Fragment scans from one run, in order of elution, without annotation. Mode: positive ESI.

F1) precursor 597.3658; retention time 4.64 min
180.0824|1.000
181.0820|0.109
285.1458|0.082
305.1727|0.275
449.2516|0.071
470.2531|0.069
491.8679|0.084
505.4703|0.080
505.7699|0.088
547.4835|0.122
549.1065|0.101
573.0665|0.079
587.4453|0.074
597.3639|0.151

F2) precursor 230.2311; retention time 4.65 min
84.9291|0.059
141.9390|0.057
144.9948|0.052
148.0660|0.066
164.0365|0.064
183.1001|0.057
185.0434|0.080
195.1232|0.056
200.0496|0.075
201.0651|0.068
206.9754|0.056
213.1056|0.080
213.1299|0.064
230.2329|1.000

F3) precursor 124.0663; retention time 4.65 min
78.0017|0.417
84.9320|1.000
100.9163|0.650
107.0577|0.700
113.9376|0.567
119.9262|0.400

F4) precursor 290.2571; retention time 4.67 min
137.9821|0.105
148.8721|0.094
167.9150|0.094
171.0116|0.137
185.9688|0.105
190.9174|0.143
208.9842|0.102
215.0179|0.170
240.9116|0.149
242.2340|0.336
249.1007|0.102
274.0673|0.099
288.2419|0.117
290.2553|1.000

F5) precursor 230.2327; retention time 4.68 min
125.0712|0.089
127.0486|0.067
130.9792|0.076
158.9050|0.098
165.0707|0.074
176.1384|0.082
211.1096|0.047
213.2290|0.087
230.2311|1.000

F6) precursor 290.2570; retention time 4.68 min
82.9125|0.072
90.9465|0.223
123.0526|0.062
141.0620|0.058
148.9824|0.066
174.8711|0.070
179.0145|0.066
181.0616|0.089
210.9376|0.093
242.2379|0.112
243.2354|0.101
249.8715|0.070
288.2440|0.122
290.2575|1.000

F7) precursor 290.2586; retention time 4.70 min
90.9501|0.086
112.8989|0.084
118.0579|0.076
151.0914|0.114
166.8576|0.088
181.0599|0.082
191.9655|0.086
206.8849|0.084
220.9217|0.141
226.0373|0.078
242.2348|0.524
245.2073|0.080
283.9241|0.096
290.2556|1.000

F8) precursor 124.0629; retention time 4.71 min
83.0302|0.023
100.9646|0.031
102.9391|0.040
107.0237|0.047
113.9370|0.111
124.0613|1.000

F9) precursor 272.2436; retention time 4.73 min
121.0423|0.148
150.9624|0.178
154.9812|0.153
178.8770|0.165
201.0209|0.182
206.9073|0.148
213.1133|0.199
252.8913|0.157
254.2337|1.000
255.9849|0.144
258.1724|0.161
258.9939|0.225
261.0158|0.148
272.2474|0.733

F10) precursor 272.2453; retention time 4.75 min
135.0959|0.089
137.0325|0.081
176.9845|0.086
181.0685|0.102
186.9753|0.104
188.9053|0.081
192.9436|0.083
224.9818|0.107
242.9213|0.104
246.9616|0.115
254.2347|1.000
255.2434|0.195
256.2413|0.211
257.1392|0.076

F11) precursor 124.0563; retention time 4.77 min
78.0041|0.434
82.8954|0.529
84.9303|1.000
97.9022|0.566
108.9861|0.962
109.9172|0.660
113.9376|0.736
115.9343|0.660

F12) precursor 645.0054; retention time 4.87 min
137.1136|0.197
216.8801|0.183
266.8159|0.206
299.0113|0.193
415.2191|0.197
446.2124|0.174
540.6889|0.193
568.5538|0.179
579.1507|0.188
590.9507|0.170
606.2370|0.183
627.9980|0.243
642.9788|0.216
645.0125|1.000

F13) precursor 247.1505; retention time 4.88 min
84.9286|0.097
93.0414|0.104
124.0620|1.000
125.0709|0.214
166.9662|0.104
174.9119|0.127
176.0417|0.127
198.0941|0.134
208.0482|0.137
216.0985|0.117
219.0547|0.104
220.9390|0.137
232.0644|0.151
247.1527|0.214

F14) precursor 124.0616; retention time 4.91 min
82.9096|0.021
83.0293|0.065
84.9291|0.083
95.0266|0.011
96.0136|0.010
98.9480|0.023
113.9370|0.124
120.9896|0.026
122.0746|0.046
124.0616|1.000

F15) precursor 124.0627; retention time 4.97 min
82.9595|0.015
84.9290|0.026
94.9516|0.014
95.0197|0.013
96.0186|0.015
99.9935|0.016
100.9162|0.014
102.9242|0.015
124.0616|1.000

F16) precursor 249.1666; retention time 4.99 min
115.9319|0.116
130.9731|0.114
148.0665|0.108
154.9068|0.116
171.0153|0.094
171.0757|0.091
179.9068|0.139
192.9860|0.142
204.8298|0.119
205.9692|0.091
210.8868|0.236
225.9551|0.099
237.9455|0.116
249.1695|1.000

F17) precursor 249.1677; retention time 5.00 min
123.0553|0.107
124.0554|0.092
125.0658|0.187
130.8931|0.081
160.9000|0.066
167.8308|0.109
182.2073|0.121
190.0987|0.100
206.8659|0.109
207.1246|0.100
208.8662|0.073
229.0358|0.104
234.0825|0.092
249.1702|1.000

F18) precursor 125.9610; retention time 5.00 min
76.8947|0.037
84.9288|1.000
102.9405|0.041
125.9616|0.127

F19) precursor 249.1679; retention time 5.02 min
84.9318|0.079
89.9846|0.087
95.0600|0.087
98.9466|0.081
124.0612|0.130
125.0561|0.085
134.9028|0.108
162.0614|0.099
165.0288|0.081
185.8918|0.106
188.9357|0.089
223.0132|0.083
242.8901|0.132
249.1681|1.000

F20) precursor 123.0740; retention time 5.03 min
81.9045|0.180
83.0302|0.176
99.9217|0.306
108.9284|0.108
109.9154|0.135
113.9375|1.000
117.9289|0.216
121.0603|0.185

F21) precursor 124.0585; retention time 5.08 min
84.9314|0.056
90.9169|0.016
99.9200|0.072
110.9145|0.032
113.9366|0.068
124.0612|1.000

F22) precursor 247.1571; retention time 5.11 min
81.0343|0.093
122.9870|0.083
124.0611|1.000
125.0642|0.062
126.0668|0.062
130.9766|0.166
136.0382|0.097
138.9374|0.064
148.0613|0.066
163.0893|0.079
184.1092|0.095
207.0854|0.070
238.8624|0.079
240.9298|0.062

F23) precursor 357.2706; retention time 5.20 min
83.0541|0.135
84.0130|0.141
94.9866|0.131
176.1273|0.357
204.9824|0.138
240.9438|0.138
252.1136|0.148
260.9424|0.252
273.9530|0.162
285.0693|0.138
304.0447|0.178
332.9641|0.131
352.1951|0.162
357.2679|1.000

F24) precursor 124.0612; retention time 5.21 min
80.0182|0.041
81.9054|0.034
105.9736|0.026
113.9354|0.028
124.0621|1.000

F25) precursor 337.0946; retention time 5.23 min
114.0693|0.089
128.0211|0.075
209.0651|0.120
214.9565|0.061
219.8802|0.070
238.9924|0.070
264.8047|0.068
276.8704|0.059
300.1998|0.102
303.2924|0.081
304.0726|0.066
307.9614|0.059
330.9164|0.081
337.0978|1.000

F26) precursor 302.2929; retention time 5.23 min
88.0447|0.136
99.0537|0.153
119.0619|0.109
138.9831|0.100
158.9848|0.123
169.0844|0.153
183.0625|0.109
207.0181|0.139
220.8361|0.176
239.8816|0.142
254.9688|0.111
255.9299|0.125
275.9174|0.123
302.2950|1.000

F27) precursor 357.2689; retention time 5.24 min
131.0559|0.146
133.0757|0.095
149.1106|0.203
153.0314|0.080
189.0647|0.089
214.0957|0.097
243.1959|0.151
295.1048|0.104
304.8865|0.077
311.1997|0.089
325.0289|0.086
339.2541|0.115
340.2608|0.091
357.2724|1.000

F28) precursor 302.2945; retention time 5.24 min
106.0523|0.146
129.1158|0.157
156.0527|0.121
165.1482|0.135
197.1133|0.129
201.0724|0.118
206.0878|0.112
215.9156|0.163
220.0222|0.121
247.0699|0.118
259.9292|0.143
276.9689|0.112
284.2774|0.110
302.2911|1.000

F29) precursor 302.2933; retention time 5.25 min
111.0215|0.077
131.0141|0.062
146.8877|0.064
163.8713|0.086
183.8901|0.075
192.9894|0.075
208.0701|0.079
210.9688|0.073
221.0151|0.083
258.9104|0.112
267.9356|0.066
283.1256|0.092
284.2892|0.127
302.2951|1.000

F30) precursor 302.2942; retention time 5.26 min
84.9281|0.190
88.0448|0.088
93.0453|0.094
135.0145|0.078
140.0443|0.073
191.9036|0.064
204.9885|0.083
238.1767|0.064
238.8098|0.106
254.9200|0.127
259.2657|0.064
266.1260|0.069
284.2836|0.149
302.2940|1.000

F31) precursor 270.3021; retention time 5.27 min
151.0828|0.091
165.9686|0.110
176.9893|0.098
186.2041|0.370
188.8972|0.096
195.8501|0.103
196.8989|0.139
207.1547|0.110
214.0866|0.100
224.9215|0.144
225.9636|0.096
227.2337|0.105
245.9411|0.096
270.3051|1.000

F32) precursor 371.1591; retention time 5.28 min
123.0498|0.306
130.9824|0.306
188.9275|0.292
215.8989|0.264
236.9097|0.549
268.2576|0.278
275.1527|0.312
297.1135|0.278
303.8845|0.312
339.9882|0.319
349.1953|0.368
369.1633|0.257
369.2589|0.493
371.1541|1.000

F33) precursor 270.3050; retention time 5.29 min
93.0414|0.058
147.0552|0.069
152.8586|0.072
153.0025|0.060
168.1248|0.065
186.2033|0.130
187.2037|0.070
210.0256|0.065
211.0756|0.063
211.2503|0.061
231.9695|0.085
244.9042|0.092
244.9908|0.087
270.3022|1.000

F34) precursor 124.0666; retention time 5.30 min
78.0016|0.826
84.9301|1.000
99.9170|0.391
102.9272|0.891
115.9385|0.695

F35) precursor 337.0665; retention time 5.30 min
80.9158|0.157
90.9456|0.094
125.0318|0.114
138.0007|0.155
159.0937|0.094
184.1108|0.104
254.9404|0.101
257.0759|0.133
261.8300|0.138
283.1273|0.109
296.9797|0.097
313.1917|0.142
335.2110|0.225
337.0649|1.000

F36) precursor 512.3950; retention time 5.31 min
95.0556|0.131
142.0017|1.000
144.0093|0.117
164.8989|0.134
191.0460|0.117
204.0359|0.114
232.9147|0.154
243.1956|0.124
277.1418|0.121
320.8557|0.151
326.8318|0.124
426.9805|0.128
447.8749|0.158
498.2353|0.141

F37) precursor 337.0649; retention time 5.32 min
150.9935|0.091
156.1137|0.076
216.0562|0.078
254.8535|0.138
276.9643|0.078
284.9177|0.081
290.8963|0.074
306.9694|0.091
315.2196|0.107
321.0855|0.083
321.1478|0.076
333.1605|0.076
335.2103|0.124
337.0674|1.000

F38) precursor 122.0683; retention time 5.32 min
99.9192|0.035
109.9152|0.079
113.9343|0.101
122.0719|1.000

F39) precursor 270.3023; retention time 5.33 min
84.8992|0.096
85.0667|0.112
110.0447|0.099
123.0553|0.141
134.9391|0.096
135.0540|0.137
138.9796|0.099
164.0620|0.102
179.0012|0.093
186.8142|0.156
189.1030|0.109
199.9337|0.134
242.9128|0.115
270.3058|1.000

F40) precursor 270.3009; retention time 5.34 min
80.9166|0.067
97.0732|0.072
130.9696|0.069
146.0194|0.102
151.9593|0.081
159.0895|0.065
163.0852|0.080
181.0626|0.074
186.2010|0.100
188.9006|0.085
206.8792|0.109
254.2729|0.085
261.1001|0.074
270.3018|1.000

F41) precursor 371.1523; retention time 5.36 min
129.0317|0.119
205.1062|0.143
205.1841|0.152
225.9312|0.128
231.1910|0.134
268.2429|0.119
270.9793|0.168
338.9939|0.244
342.8643|0.152
346.2031|0.131
349.0009|0.201
350.9945|0.210
353.7613|0.143
371.1554|1.000

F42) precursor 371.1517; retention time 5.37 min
101.9229|0.117
129.0315|0.135
191.0223|0.151
219.1216|0.148
226.9309|0.157
248.9006|0.130
268.2491|0.241
319.8881|0.172
325.2336|0.126
338.9973|0.120
341.2341|0.133
348.9969|0.283
350.9548|0.130
371.1543|1.000

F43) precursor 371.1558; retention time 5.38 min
138.9828|0.109
139.0504|0.104
148.9375|0.114
161.9484|0.109
229.9098|0.146
232.9553|0.107
283.9533|0.122
296.1902|0.107
331.1109|0.158
338.0008|0.120
346.9928|0.156
347.9947|0.171
348.9937|0.312
371.1557|1.000

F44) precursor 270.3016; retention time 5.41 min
95.0539|0.025
157.9867|0.025
186.2021|0.122
187.2069|0.023
196.8936|0.024
197.0632|0.023
211.0737|0.026
215.1602|0.025
221.0536|0.027
235.1868|0.035
242.0893|0.031
251.1123|0.024
253.0431|0.027
270.3022|1.000

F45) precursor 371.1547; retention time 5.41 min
149.1118|0.142
181.1375|0.118
182.9702|0.130
189.0671|0.121
212.9539|0.113
215.8585|0.142
229.9007|0.121
243.8719|0.150
279.9714|0.118
285.9797|0.107
331.9858|0.116
348.9987|0.136
359.3174|0.124
371.1594|1.000

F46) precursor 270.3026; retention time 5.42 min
98.9996|0.016
121.0765|0.022
143.9749|0.040
183.0830|0.017
186.2008|0.101
187.2068|0.048
188.8021|0.020
193.0562|0.019
225.1319|0.021
251.1879|0.017
252.9867|0.026
253.1959|0.018
254.2306|0.031
270.3023|1.000

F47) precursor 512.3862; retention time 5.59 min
86.0657|0.080
131.9528|0.088
142.0035|1.000
193.9308|0.094
297.6873|0.145
316.8748|0.125
339.2761|0.084
370.3532|0.102
399.0380|0.094
449.4545|0.086
450.9988|0.100
454.9510|0.104
469.9963|0.094
499.0020|0.088

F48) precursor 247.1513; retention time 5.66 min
80.9152|0.055
124.0615|1.000
125.0634|0.118
148.9895|0.082
158.9745|0.056
165.0889|0.061
166.0890|0.060
184.9689|0.058
195.0505|0.049
201.8829|0.056
203.1166|0.056
212.1239|0.104
222.8820|0.049
247.1511|0.274

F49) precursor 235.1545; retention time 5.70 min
99.9576|0.082
140.9612|0.098
144.9660|0.078
171.9482|0.103
175.0184|0.142
176.9895|0.110
177.0704|0.087
193.9492|0.096
194.8488|0.094
198.9660|0.082
203.1135|0.087
211.9883|0.094
224.1006|0.107
235.1561|1.000

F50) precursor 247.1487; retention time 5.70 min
76.0058|0.086
76.8975|0.086
84.9301|0.091
124.0611|1.000
125.0555|0.107
125.0691|0.117
148.0740|0.096
149.0568|0.140
163.8978|0.107
165.0860|0.086
194.1138|0.112
203.1261|0.198
221.1296|0.206
247.1513|0.175

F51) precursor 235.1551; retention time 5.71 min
98.9565|0.073
123.0235|0.069
164.9897|0.079
173.0774|0.060
179.0840|0.163
188.0747|0.107
188.9358|0.064
190.9428|0.079
206.0482|0.075
212.9274|0.068
223.9575|0.084
232.9015|0.069
233.1034|0.054
235.1552|1.000

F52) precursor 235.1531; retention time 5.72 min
84.9322|0.093
119.0914|0.071
128.8704|0.069
130.9770|0.206
156.9702|0.071
167.9313|0.071
173.0657|0.080
179.0869|0.151
186.9301|0.110
193.0538|0.080
193.0770|0.084
210.9422|0.113
212.8472|0.069
235.1531|1.000

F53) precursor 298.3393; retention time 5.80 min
81.0098|0.742
83.0554|0.822
165.1072|0.806
180.8797|0.694
188.9382|0.661
201.8630|0.581
214.9021|1.000
250.9273|0.597
253.1242|0.822
254.9754|0.581
257.0906|0.629
282.2663|0.887
283.9140|0.597
296.2802|0.581

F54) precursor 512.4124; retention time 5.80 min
97.0762|0.109
105.0426|0.090
137.0371|0.097
141.9807|0.102
142.0027|1.000
144.9840|0.100
285.0746|0.126
307.9900|0.095
337.2253|0.090
337.2596|0.170
339.2799|0.165
360.1741|0.095
374.0764|0.139
472.8150|0.092

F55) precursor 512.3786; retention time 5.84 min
135.0526|0.062
142.0027|1.000
154.9886|0.064
165.1399|0.061
182.0417|0.050
216.0458|0.082
222.9193|0.054
250.8247|0.065
343.3163|0.054
369.3374|0.102
379.1705|0.052
430.7888|0.054
473.1827|0.076
512.3796|0.103

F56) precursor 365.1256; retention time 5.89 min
107.9376|0.616
146.0371|0.466
181.1017|0.479
192.8663|0.794
195.9393|0.562
234.8407|0.466
281.1682|0.507
283.0512|0.466
283.9108|0.493
306.1236|0.493
312.1192|0.589
312.8943|0.603
334.9345|0.575
363.2390|1.000

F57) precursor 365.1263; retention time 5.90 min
84.9319|0.116
85.0714|0.128
130.9773|0.122
159.9498|0.131
195.9346|0.113
203.9435|0.131
212.9802|0.146
252.8977|0.102
279.9948|0.239
289.1683|0.104
305.0597|0.179
327.0230|0.104
363.1209|0.128
365.1270|1.000

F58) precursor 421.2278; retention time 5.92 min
130.8626|0.090
140.1213|0.117
146.9578|0.138
261.0664|0.157
282.8861|0.098
321.1346|0.207
326.1018|0.117
326.9384|0.114
351.1672|0.093
363.8497|0.098
384.1750|0.141
402.7490|0.095
415.0507|0.095
421.2250|1.000

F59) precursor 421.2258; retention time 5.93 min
133.9445|0.117
146.9586|0.206
179.0330|0.100
203.0281|0.160
269.0548|0.108
294.7733|0.117
313.1948|0.106
345.8934|0.111
361.2575|0.184
373.9124|0.160
386.2742|0.106
389.3683|0.122
419.1947|0.122
421.2268|1.000

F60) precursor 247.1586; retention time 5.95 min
83.0299|0.138
123.0274|0.079
124.0595|1.000
125.0613|0.141
144.9859|0.077
148.0599|0.068
186.9214|0.079
189.1007|0.079
191.9536|0.077
200.0303|0.084
204.1233|0.077
205.1184|0.084
206.1278|0.159
221.1311|0.116

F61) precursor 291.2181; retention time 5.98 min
85.0703|0.071
153.0363|0.125
171.1017|0.082
184.8616|0.080
187.9902|0.099
203.0864|0.065
206.9108|0.084
212.9018|0.076
215.9041|0.089
232.0304|0.069
248.1138|0.121
250.1530|0.091
264.0774|0.080
291.2191|1.000

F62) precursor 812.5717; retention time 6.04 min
216.9971|0.101
271.8519|0.099
285.0046|0.101
286.9950|0.104
326.2909|0.126
346.2570|0.124
423.7419|0.151
534.5365|0.106
552.5333|1.000
554.5379|0.095
574.8090|0.108
631.6813|0.110
690.5448|0.135
709.4619|0.117

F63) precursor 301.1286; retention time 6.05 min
109.0758|0.062
116.9139|0.059
137.0719|0.074
154.9600|0.064
161.9207|0.086
174.0227|0.062
245.0667|0.136
258.8943|0.064
269.2460|0.064
277.9343|0.064
278.8949|0.067
283.1635|0.067
283.9333|0.072
301.1300|1.000

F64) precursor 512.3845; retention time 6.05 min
99.9516|0.063
125.9693|0.080
142.0033|1.000
240.9223|0.078
244.9910|0.061
261.9292|0.068
305.0211|0.064
306.9836|0.103
369.3519|0.069
370.3526|0.103
425.2305|0.066
450.7854|0.074
450.9321|0.066
475.1636|0.081

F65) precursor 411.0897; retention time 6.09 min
81.9943|0.091
97.0730|0.089
184.0309|0.079
192.0495|0.097
283.1162|0.099
304.8157|0.087
330.9370|0.081
353.2967|0.099
359.7345|0.079
360.6539|0.089
369.0257|0.083
371.1567|0.087
403.7369|0.095
411.0866|1.000

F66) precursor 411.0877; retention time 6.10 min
170.2094|0.045
184.0580|0.039
208.8657|0.036
224.0763|0.044
228.0558|0.047
231.2351|0.053
363.8341|0.051
368.0552|0.039
371.1490|0.040
373.0719|0.043
381.2843|0.045
384.8387|0.043
409.2458|0.037
411.0869|1.000

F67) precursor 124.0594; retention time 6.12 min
83.0314|0.018
113.9351|0.020
124.0613|1.000

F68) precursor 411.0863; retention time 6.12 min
139.0129|0.070
227.0446|0.061
256.2506|0.065
281.1605|0.088
330.8823|0.075
335.1646|0.066
352.9510|0.068
362.8808|0.086
371.1613|0.083
383.8155|0.080
392.0527|0.078
404.0291|0.076
409.1992|0.080
411.0851|1.000

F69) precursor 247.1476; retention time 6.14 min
124.0611|1.000
130.9749|0.084
139.9728|0.087
148.0633|0.062
160.9021|0.062
163.0246|0.064
165.0937|0.087
184.9269|0.078
185.1157|0.080
188.8994|0.082
194.1126|0.173
202.8212|0.075
212.1211|0.082
247.1455|0.191

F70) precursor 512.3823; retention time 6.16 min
115.0495|0.161
142.0022|1.000
179.0540|0.105
201.1514|0.089
259.0829|0.110
311.1317|0.081
329.1514|0.092
353.1285|0.098
388.8974|0.083
409.8326|0.083
423.9955|0.085
431.2421|0.092
440.9944|0.087
448.9646|0.083

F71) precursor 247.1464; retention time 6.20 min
106.0671|0.052
124.0624|1.000
125.0626|0.049
141.0455|0.051
152.0828|0.061
165.0894|0.047
166.9568|0.058
178.9788|0.049
203.1193|0.111
206.1146|0.063
222.1337|0.051
228.0809|0.054
230.9406|0.057
232.9398|0.055

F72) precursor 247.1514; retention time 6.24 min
99.9595|0.056
107.0324|0.063
124.0612|1.000
130.9776|0.063
147.0559|0.066
148.0624|0.107
164.0816|0.076
194.1158|0.071
196.1012|0.061
202.1866|0.080
203.1231|0.122
206.1240|0.059
243.0975|0.069
247.1518|0.100

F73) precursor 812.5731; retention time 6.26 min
98.9552|0.175
237.0953|0.133
297.1365|0.133
330.8935|0.216
354.9715|0.133
445.0807|0.136
534.5281|0.149
548.1409|0.143
552.5345|1.000
553.5392|0.527
678.8505|0.156
775.6403|0.152
807.4052|0.156
810.5468|0.140

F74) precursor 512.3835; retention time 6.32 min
80.9163|0.101
95.0555|0.171
97.0345|0.101
142.0029|1.000
290.7813|0.138
295.1404|0.131
297.1958|0.121
327.2851|0.166
335.0237|0.113
369.3479|0.121
445.8333|0.106
477.7831|0.118
510.2738|0.108
512.3846|0.168

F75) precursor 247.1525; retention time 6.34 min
95.0575|0.133
124.0622|1.000
125.0646|0.173
158.0355|0.098
165.0902|0.133
168.9749|0.106
181.0851|0.095
184.9119|0.116
186.8024|0.103
189.0934|0.193
207.1291|0.098
225.0013|0.101
229.8714|0.128
237.1065|0.118

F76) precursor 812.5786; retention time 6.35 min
101.0307|0.129
123.0882|0.126
191.9623|0.132
204.0215|0.135
235.1315|0.155
273.1738|0.126
326.2903|0.168
340.3068|0.139
393.1635|0.158
393.3057|0.155
552.5317|1.000
553.5418|0.739
730.6370|0.132
753.9805|0.190

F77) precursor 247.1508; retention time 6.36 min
97.0361|0.065
124.0612|1.000
125.0658|0.165
132.9658|0.056
148.0634|0.051
156.0383|0.054
168.8447|0.050
180.1039|0.070
212.1278|0.054
221.1305|0.070
222.1429|0.094
232.9646|0.066
244.8232|0.058
247.1537|0.320

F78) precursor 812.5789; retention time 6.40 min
264.2562|0.128
326.2962|0.084
357.2773|0.090
509.1935|0.102
516.5091|0.076
550.5323|0.092
552.5295|1.000
552.5967|0.128
553.5375|0.438
554.5515|0.176
688.0518|0.086
690.4701|0.080
787.5345|0.086
792.0176|0.088

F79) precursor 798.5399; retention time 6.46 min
206.8869|0.077
271.2600|0.055
325.2047|0.065
326.2839|0.074
507.8246|0.059
520.5116|0.165
536.4972|0.106
537.5204|0.073
538.5190|1.000
539.5200|0.331
686.2913|0.055
771.0277|0.055
774.5236|0.060
795.5552|0.070

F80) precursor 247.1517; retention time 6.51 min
83.0275|0.078
98.9542|0.071
124.0612|1.000
125.0640|0.111
148.0625|0.130
148.9804|0.079
149.0677|0.078
168.9993|0.069
172.9595|0.076
194.9230|0.063
203.1212|0.226
212.1250|0.176
222.9413|0.072
247.1532|0.266

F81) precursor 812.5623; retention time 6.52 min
123.0897|0.081
252.2167|0.107
264.2515|0.103
335.1965|0.067
396.9945|0.077
412.7999|0.079
534.5274|0.108
550.5129|0.154
552.5355|1.000
553.5475|0.256
554.5336|0.174
574.8505|0.075
753.4977|0.099
812.5699|0.132

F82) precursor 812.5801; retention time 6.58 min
156.9279|0.071
169.9814|0.085
195.0782|0.071
282.0974|0.071
308.2952|0.132
319.9690|0.071
395.0041|0.069
399.1072|0.072
535.5263|0.089
550.5156|0.091
552.5342|1.000
553.5355|0.304
636.8862|0.080
761.1335|0.085

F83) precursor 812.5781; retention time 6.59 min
106.1002|0.071
199.0851|0.075
299.0377|0.067
404.8437|0.071
413.2075|0.068
550.5234|0.117
552.5336|1.000
553.5439|0.162
554.6843|0.067
569.3101|0.106
570.5571|0.067
617.1094|0.091
775.9713|0.073
812.5870|0.097

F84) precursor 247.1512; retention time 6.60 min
120.0514|0.065
124.0618|1.000
124.1334|0.036
148.0609|0.039
149.0653|0.034
185.1185|0.044
193.1075|0.051
194.1118|0.093
203.1183|0.102
206.1185|0.030
213.1300|0.045
221.1285|0.051
247.1544|0.132

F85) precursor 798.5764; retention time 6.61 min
199.1282|0.075
221.0719|0.083
287.0085|0.090
326.2989|0.088
520.5016|0.134
536.4921|0.138
538.3962|0.066
538.4601|0.077
538.5150|1.000
539.5248|0.401
540.5214|0.088
542.5502|0.075
739.3401|0.075
760.9758|0.073

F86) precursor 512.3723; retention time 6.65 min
142.0019|1.000
154.9925|0.140
158.9408|0.114
217.8968|0.090
227.0439|0.090
282.8832|0.127
321.9005|0.103
325.2789|0.090
341.3018|0.175
369.3445|0.111
430.0854|0.098
475.1971|0.093
478.3748|0.146
493.6504|0.124

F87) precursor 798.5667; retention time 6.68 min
199.1031|0.050
343.1607|0.060
465.9424|0.054
520.5085|0.201
521.5020|0.094
536.9254|0.063
537.5189|0.069
538.5206|1.000
539.5211|0.325
540.5222|0.100
594.8203|0.052
611.9255|0.051
727.7195|0.051
751.7682|0.062

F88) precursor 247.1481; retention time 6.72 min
124.0606|1.000
125.0603|0.143
130.8670|0.042
138.9475|0.044
165.0935|0.085
188.9415|0.050
189.0921|0.043
191.1016|0.065
194.1117|0.090
203.1174|0.067
204.1202|0.043
206.1199|0.066
221.1337|0.110
222.1344|0.054

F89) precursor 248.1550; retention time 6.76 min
97.9685|0.054
100.9449|0.033
107.0314|0.035
124.0607|1.000
125.0623|0.106
148.0617|0.063
189.0977|0.035
203.1215|0.101
204.1192|0.043
206.1257|0.077
229.9539|0.049
230.1237|0.046

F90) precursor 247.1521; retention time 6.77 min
83.0325|0.032
112.9573|0.033
124.0605|1.000
125.0621|0.135
144.9512|0.031
148.0611|0.077
165.0968|0.052
166.1481|0.031
171.0904|0.037
204.8735|0.038
206.1175|0.051
211.1161|0.037
221.1352|0.086
230.1420|0.045

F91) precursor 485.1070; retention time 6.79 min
156.9619|0.107
261.8695|0.096
270.0205|0.093
287.0548|0.115
291.1167|0.104
312.9673|0.091
313.2690|0.157
361.8939|0.128
385.9778|0.131
437.2026|0.101
448.9857|0.093
460.0503|0.112
483.2470|0.133
485.1142|1.000

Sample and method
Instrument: maXis
Run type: blank
Data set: 20200205 FecalKit LCMS Evaluation
Tags: fecal, swabs
Accession: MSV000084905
